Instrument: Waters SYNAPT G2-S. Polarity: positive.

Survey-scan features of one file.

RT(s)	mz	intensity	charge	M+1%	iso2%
172	174.9923	4.6e3	-	-	-
172	156.0190	3.9e3	-	-	-
172	120.0194	3.7e3	-	-	-
172	208.9751	3.6e3	-	-	-
172	353.0395	3.4e3	-	-	-
172	525.1407	3.2e3	-	-	-
172	676.1638	3.1e3	-	-	-
172	181.0095	2.7e3	-	-	-
172	192.9801	2.7e3	-	-	-
172	593.0853	2.6e3	-	-	-
172	236.9701	2.5e3	-	-	-
172	650.0991	2.2e3	-	-	-
172	612.0596	1.8e3	-	-	-
172	321.9990	1.7e3	-	-	-
172	323.0056	1.7e3	-	-	-
172	319.0822	1.5e3	-	-	-
172	349.1167	1.4e3	-	-	-
172	225.9776	1.3e3	-	-	-
172	253.9725	1.3e3	-	-	-
172	137.3008	1.3e3	-	-	-
172	207.9675	1.1e3	-	-	-
172	396.0335	9.8e2	-	-	-
172	205.0203	9.7e2	-	-	-
172	364.0642	9.7e2	-	-	-
172	325.0067	9.1e2	-	-	-
172	229.0871	7.3e2	-	-	-
177	742.1971	3.2e3	-	-	-
177	174.0381	2.7e3	-	-	-
177	438.1946	2.3e3	-	-	-
177	263.0749	2.1e3	-	-	-
177	185.0975	1.1e3	-	-	-
181	511.7565	2.6e3	-	-	-
181	548.1494	1.9e3	-	-	-
181	507.2556	1.7e3	2	75	-
181	460.1271	1.6e3	-	-	-
181	508.0014	1.5e3	-	-	-
181	508.2542	1.4e3	-	-	-
181	371.6021	9.5e2	-	-	-
181	155.0815	5.1e2	-	-	-
184	203.0520	7.2e3	-	-	-
184	347.0933	4.7e3	-	-	-
184	671.1982	4.3e3	-	-	-
184	509.1447	3.5e3	-	-	-
184	833.2481	2.9e3	-	-	-
184	145.0492	2.2e3	-	-	-
184	381.0792	2.1e3	-	-	-
184	504.2511	1.6e3	-	-	-
184	194.1172	1.4e3	-	-	-
184	364.1194	1.1e3	-	-	-
184	156.0419	8.9e2	-	-	-
189	217.1040	9.1e3	-	-	-
189	173.1283	8.6e3	-	-	-
189	275.1743	6.3e3	-	-	-
189	137.1078	5.4e3	-	-	-
189	389.1303	3.9e3	-	-	-
189	315.1863	3.4e3	-	-	-
189	461.2083	1.9e3	-	-	-
189	385.7136	1.8e3	2	64	-
189	294.0765	1.7e3	-	-	-
189	387.2122	1.6e3	-	-	-
189	349.1381	1.6e3	-	-	-
189	455.2006	1.1e3	-	-	-
189	636.1467	1.0e3	-	-	-
193	149.0597	8.0e3	-	-	-
193	131.0493	5.9e3	-	-	-
193	119.0720	5.3e3	-	-	-
193	569.1644	5.3e3	-	-	-
193	666.1277	4.4e3	-	-	-
193	204.0327	4.1e3	-	-	-
193	626.0576	3.0e3	-	-	-
193	688.1101	3.0e3	-	-	-
193	194.0664	2.1e3	-	-	-
193	542.0681	2.1e3	-	-	-
193	216.0492	2.0e3	-	-	-
193	226.0236	1.8e3	-	-	-
193	649.1013	1.5e3	-	-	-
193	664.1151	1.5e3	-	-	-
193	580.8160	1.3e3	-	-	-
193	656.3810	1.1e3	-	-	-
193	468.2338	8.6e2	-	-	-
198	328.6939	9.3e3	2	42	-
198	272.0195	1.2e3	-	-	-
201	310.1749	5.3e3	1	28	-
201	439.2248	5.1e3	-	-	-
201	232.0828	3.2e3	-	-	-
201	366.1070	1.6e3	-	-	-
201	175.1190	1.3e3	-	-	-
201	460.1732	1.2e3	-	-	-
206	731.2186	5.3e3	-	-	-
206	634.2771	4.9e3	1	38	-
206	350.2176	4.0e3	-	-	-
206	265.1285	2.5e3	-	-	-
206	484.7507	2.5e3	2	96	-
206	283.1389	2.2e3	-	-	-
206	434.7299	1.3e3	-	-	-
206	518.2547	8.6e2	-	-	-
206	355.1553	6.6e2	-	-	-
210	249.1339	9.2e3	-	-	-
210	143.0729	8.0e3	-	-	-
210	159.0916	7.9e3	-	-	-
210	486.0605	7.2e3	-	-	-
210	142.0653	6.7e3	-	-	-
210	252.0725	6.3e3	-	-	-
210	132.0808	5.9e3	-	-	-
210	243.0434	5.4e3	-	-	-
210	487.2672	5.2e3	2	43	-
210	656.2601	4.5e3	1	27	-
210	339.0539	4.3e3	-	-	-
210	130.0654	3.9e3	-	-	-
210	115.0544	2.9e3	-	-	-
210	160.0759	2.9e3	-	-	-
210	117.0573	2.8e3	-	-	-
210	508.0438	2.6e3	-	-	-
210	351.6826	2.5e3	2	50	-
210	214.0177	2.3e3	-	-	-
210	498.7581	2.2e3	-	-	-
210	265.0335	2.2e3	-	-	-
210	495.7420	2.2e3	2	92	-
210	311.0307	2.0e3	-	-	-
210	205.0967	1.9e3	-	-	-
210	456.2094	1.8e3	-	-	-
210	145.0622	1.6e3	-	-	-
210	306.1890	1.5e3	-	-	-
210	210.0118	1.3e3	-	-	-
210	117.0701	1.3e3	-	-	-
210	173.0776	1.2e3	-	-	-
210	474.2608	1.2e3	-	-	-
214	412.1448	7.1e3	-	-	-
214	468.2437	3.8e3	1	35	-
214	620.1582	3.4e3	-	-	-
214	381.2105	2.5e3	-	-	-
214	380.1928	2.4e3	-	-	-
214	543.5322	1.6e3	-	-	-
214	403.2224	1.6e3	-	-	-
214	127.0389	7.5e2	-	-	-
214	409.2218	7.3e2	-	-	-
214	130.0868	7.2e2	-	-	-
219	350.1200	9.6e3	-	-	-
219	185.0979	6.6e3	-	-	-
219	281.1055	6.3e3	-	-	-
219	283.1211	5.9e3	-	-	-
219	186.1056	5.6e3	1	19	-
219	322.2114	3.9e3	-	-	-
219	423.2362	3.4e3	2	58	-
219	490.2260	1.9e3	-	-	-
219	215.1387	1.1e3	-	-	-
219	414.2679	1.1e3	-	-	-
219	413.2557	1.1e3	-	-	-
219	379.2086	8.4e2	-	-	-
219	149.9065	6.9e2	-	-	-
219	432.2432	6.8e2	-	-	-
222	557.2492	3.9e3	2	59	-
222	427.7303	2.7e3	2	56	-
222	272.1705	2.1e3	-	-	-
222	253.1115	1.7e3	-	-	-
222	233.0868	1.6e3	-	-	-
222	155.0815	1.5e3	-	-	-
222	487.2627	1.2e3	-	-	-
222	143.1177	1.0e3	-	-	-
227	373.2162	4.0e3	-	-	-
227	110.0716	2.7e3	-	-	-
227	329.1887	2.5e3	-	-	-
227	280.1212	2.4e3	-	-	-
227	438.2418	1.8e3	-	-	-
227	440.7563	1.4e3	-	-	-
227	683.3180	1.1e3	-	-	-
227	445.2155	9.2e2	-	-	-
227	454.2256	8.6e2	-	-	-
227	498.9561	6.5e2	-	-	-
227	466.2212	6.5e2	-	-	-
231	276.1794	6.5e3	-	-	-
231	149.0717	2.9e3	-	-	-
231	472.1793	2.5e3	-	-	-
231	136.9312	1.4e3	-	-	-
231	451.7494	1.4e3	-	-	-
231	316.1848	1.3e3	-	-	-
231	359.2025	7.9e2	-	-	-
236	427.2514	3.0e3	-	-	-
236	455.7619	1.2e3	-	-	-
236	550.7116	1.0e3	-	-	-
236	279.8639	8.4e2	-	-	-
239	119.0354	7.8e3	-	-	-
239	414.2137	3.1e3	-	-	-
239	825.1076	1.3e3	-	-	-
239	245.0942	1.3e3	-	-	-
239	373.2025	1.3e3	-	-	-
239	436.2313	1.2e3	-	-	-
239	138.9639	8.4e2	-	-	-
239	475.2351	7.8e2	-	-	-
239	372.1962	7.4e2	-	-	-
243	398.1720	5.1e3	-	-	-
243	520.5999	2.7e3	-	-	-
243	424.7384	2.0e3	-	-	-
243	357.2128	1.5e3	-	-	-
243	385.2532	1.4e3	-	-	-
243	413.2076	1.2e3	-	-	-
243	450.2316	1.2e3	-	-	-
243	524.2429	1.1e3	-	-	-
243	562.2551	9.1e2	-	-	-
248	251.1366	5.5e3	-	-	-
